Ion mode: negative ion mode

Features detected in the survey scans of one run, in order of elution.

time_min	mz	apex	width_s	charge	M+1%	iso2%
10.94	174.964	6.1e4	6	-	-	-
10.94	118.015	4.4e4	8	-	-	-
10.94	157.015	4.2e4	6	-	-	-
10.96	424.042	1.8e5	5	-	-	-
10.96	424.052	9.7e4	28	-	-	-
10.96	404.029	7.1e4	13	-	-	-
10.97	248.974	2.3e5	77	-	-	-
10.97	406.032	1.7e5	15	-	-	-
10.97	537.054	1.7e5	9	1	21	-
10.97	188.982	1.5e5	44	-	-	-
10.97	426.983	1.3e5	8	1	21	-
10.97	389.018	9.5e4	7	-	-	-
10.97	146.994	8.7e4	8	-	-	-
10.97	81.046	8.4e4	65	-	-	-
10.97	326.974	8.0e4	17	-	-	-
10.97	133.057	6.4e4	6	-	-	-
10.97	539.070	6.0e4	7	-	-	-
10.97	610.074	5.9e4	6	-	-	-
10.97	154.015	5.8e4	11	-	-	-
10.97	625.938	5.4e4	12	-	-	-
10.97	390.956	5.3e4	8	-	-	-
10.97	328.938	4.1e4	9	-	-	-
10.97	319.068	3.9e4	21	-	-	-
10.97	144.067	3.9e4	6	-	-	-
10.99	382.994	5.5e4	6	-	-	-
10.99	385.027	5.0e4	10	-	-	-
10.99	516.974	1.3e5	9	-	-	-
10.99	90.971	6.7e4	11	-	-	-
10.99	518.969	5.3e4	7	-	-	-
10.99	233.011	4.6e4	8	-	-	-
10.99	260.860	4.6e4	5	-	-	-
10.99	90.028	4.0e4	6	-	-	-
10.99	239.004	4.0e4	11	-	-	-
11.02	531.950	1.1e5	10	-	-	-
11.02	757.972	7.4e4	9	-	-	-
11.02	325.042	4.5e4	18	-	-	-
11.02	531.084	4.2e4	3	-	-	-
11.04	428.017	3.3e5	18	1	13	-
11.04	497.056	1.8e5	12	1	28	-
11.04	545.969	1.2e5	13	1	21	51
11.04	517.474	6.4e4	9	-	-	-
11.04	603.967	5.5e4	12	-	-	-
11.04	587.980	1.6e5	10	-	-	-
11.04	517.971	1.3e5	9	2	34	-
11.04	422.051	1.2e5	4	-	-	-
11.04	206.937	1.2e5	6	-	-	-
11.04	561.910	6.5e4	7	-	-	-
11.04	560.907	6.4e4	4	-	-	-
11.04	440.999	6.1e4	7	-	-	-
11.04	367.988	5.6e4	4	-	-	-
11.04	563.937	5.6e4	4	-	-	-
11.04	309.993	5.4e4	7	-	-	-
11.04	348.058	4.0e4	4	-	-	-
11.07	78.959	4.0e5	19	-	-	-
11.07	134.047	2.3e5	28	-	-	-
11.07	306.052	2.0e5	16	-	-	-
11.07	392.904	1.9e5	10	-	-	-
11.07	91.022	1.9e5	81	-	-	-
11.07	199.171	1.3e5	76	-	-	-
11.07	422.254	1.0e5	7	-	-	-
11.07	157.087	9.6e4	12	-	-	-
11.07	423.267	9.1e4	8	-	-	-
11.07	351.021	8.7e4	4	-	-	-
11.07	589.976	7.2e4	10	-	-	-
11.07	570.965	6.9e4	7	-	-	-
11.07	353.043	6.2e4	4	-	-	-
11.09	423.250	4.0e5	7	-	-	-
11.09	423.070	1.8e5	25	-	-	-
11.09	408.032	1.1e5	12	-	-	-
11.09	101.003	1.1e5	19	-	-	-
11.09	307.029	9.7e4	9	-	-	-
11.09	423.792	8.9e4	7	-	-	-
11.09	422.066	8.0e4	22	-	-	-
11.09	766.938	6.8e4	7	-	-	-
11.11	558.913	1.0e5	10	-	-	-
11.11	516.959	8.1e4	21	-	-	-
11.11	501.000	4.5e4	7	-	-	-
11.11	135.021	4.1e5	19	-	-	-
11.11	422.985	4.0e5	22	-	-	-
11.11	207.002	3.2e5	15	-	-	-
11.11	158.925	1.8e5	12	-	-	-
11.11	535.037	7.5e4	9	-	-	-
11.11	233.011	6.9e4	4	-	-	-
11.11	347.026	5.1e4	7	-	-	-
11.13	367.487	1.8e5	12	-	-	-
11.14	422.791	4.0e5	10	-	-	-
11.14	423.061	3.5e5	27	-	-	-
11.14	89.006	2.2e5	10	-	-	-
11.14	437.007	1.3e5	16	-	-	-
11.14	264.974	1.2e5	13	-	-	-
11.14	453.071	1.0e5	6	-	-	-
11.16	228.984	1.3e5	12	-	-	-
11.16	422.977	1.2e5	36	-	-	-
11.16	422.005	1.2e5	27	-	-	-
11.16	424.003	8.7e4	30	-	-	-
11.16	368.485	6.7e4	15	-	-	-
11.16	457.997	4.9e5	21	-	-	-
11.16	72.993	4.2e5	9	-	-	-
11.16	103.004	2.7e5	60	-	-	-
11.16	536.959	1.9e5	12	-	-	-
11.16	713.506	1.6e5	22	-	-	-
11.16	98.967	1.4e5	6	-	-	-
11.16	289.116	1.0e5	9	-	-	-
11.16	346.057	9.4e4	3	-	-	-
11.16	625.951	7.1e4	6	-	-	-
11.16	280.056	7.0e4	4	-	-	-
11.19	422.799	3.6e5	11	-	-	-
11.19	423.078	1.6e5	12	-	-	-
11.19	290.008	1.3e5	12	-	-	-
11.19	421.803	1.0e5	13	-	-	-
11.19	289.012	6.4e4	4	-	-	-
11.21	278.056	2.2e5	9	-	-	-
11.21	282.020	8.2e4	9	-	-	-
11.21	402.996	4.3e5	12	-	-	-
11.21	74.001	2.1e5	15	-	-	-
11.21	244.962	1.2e5	13	-	-	-
11.21	237.125	1.1e5	4	-	-	-
11.23	423.255	4.5e5	11	1	14	-
11.23	422.258	1.3e5	11	-	-	-
11.24	207.094	3.8e5	16	-	-	-
11.24	105.758	3.4e5	28	-	-	-
11.24	417.043	3.0e5	15	-	-	-
11.24	535.972	2.4e5	15	-	-	-
11.24	137.036	2.2e5	9	-	-	-
11.24	422.784	1.9e5	12	-	-	-
11.24	113.036	1.8e5	121	-	-	-
11.24	95.980	1.3e5	7	-	-	-
11.24	261.025	1.1e5	6	-	-	-
11.24	422.776	9.6e4	9	-	-	-
11.24	440.988	9.6e4	13	-	-	-
11.24	558.914	9.1e4	4	-	-	-
11.24	308.979	9.1e4	13	-	-	-
11.24	438.009	7.1e4	4	-	-	-
11.26	403.992	1.9e5	16	-	-	-
11.26	280.056	6.2e4	4	-	-	-
11.26	536.069	4.0e4	9	-	-	-
11.26	157.012	3.8e5	49	-	-	-
11.26	135.047	2.3e5	18	-	-	-
11.26	171.103	1.3e5	9	-	-	-
11.26	101.005	1.2e5	22	-	-	-
11.26	304.983	6.6e4	22	-	-	-
11.26	263.058	5.7e4	6	-	-	-
11.26	479.110	5.0e4	9	-	-	-
11.29	104.035	2.9e5	9	-	-	-
11.29	380.037	2.6e5	19	-	-	-
11.29	527.066	1.9e5	13	-	-	-
11.29	138.038	1.5e5	19	-	-	-
11.29	116.035	1.3e5	144	-	-	-
11.29	161.026	1.3e5	10	-	-	-
11.29	362.052	1.1e5	13	-	-	-
11.29	115.076	9.9e4	6	-	-	-
11.29	423.113	9.0e4	7	-	-	-
11.29	363.048	7.2e4	6	-	-	-
11.29	549.046	6.5e4	10	-	-	-
11.29	330.047	5.5e4	4	-	-	-
11.29	277.057	5.3e4	10	-	-	-
11.29	272.000	5.0e4	4	-	-	-
11.29	238.979	4.5e4	4	-	-	-
11.29	281.249	4.4e4	4	-	-	-
11.31	380.065	3.6e5	17	-	-	-
11.31	319.044	4.4e5	13	-	-	-
11.31	176.021	3.4e5	16	-	-	-
11.31	422.791	3.1e5	12	1	12	-
11.31	206.936	2.0e5	9	-	-	-
11.31	78.959	1.8e5	6	-	-	-
11.31	142.051	1.7e5	15	-	-	-
11.31	452.994	1.4e5	41	-	-	-
11.31	326.974	8.2e4	28	-	-	-
11.31	359.074	5.4e4	7	-	-	-
11.34	111.020	1.1e5	129	-	-	-
11.34	309.507	7.7e4	6	-	-	-
11.34	423.271	7.3e4	13	-	-	-
11.34	392.029	7.0e4	9	-	-	-
11.34	353.044	6.5e4	3	-	-	-
11.34	445.063	4.1e4	12	-	-	-
11.36	112.988	4.1e5	24	-	-	-
11.36	129.031	1.6e5	209	-	-	-
11.36	142.999	1.3e5	9	-	-	-
11.36	98.967	1.3e5	13	-	-	-
11.36	143.072	9.3e4	7	-	-	-
11.36	381.039	8.5e4	13	-	-	-
11.36	241.217	7.2e4	4	-	-	-
11.36	277.145	6.5e4	7	-	-	-
11.39	88.041	4.6e5	13	-	-	-
11.39	114.020	3.4e5	15	-	-	-
11.39	362.042	3.0e5	18	-	-	-
11.39	438.022	2.7e5	35	-	-	-
11.39	425.080	2.2e5	13	-	-	-
11.39	157.124	2.2e5	435	-	-	-
11.39	449.034	1.3e5	7	-	-	-
11.39	157.026	1.1e5	7	-	-	-
11.39	132.070	1.1e5	10	-	-	-
11.39	259.023	1.0e5	12	-	-	-
11.39	534.995	9.3e4	4	-	-	-
11.39	379.067	8.2e4	15	-	-	-
11.39	467.046	8.0e4	10	-	-	-
11.39	625.951	7.3e4	4	-	-	-
11.39	365.044	7.1e4	9	-	-	-
11.39	123.902	7.0e4	6	-	-	-
11.39	351.019	6.6e4	9	-	-	-
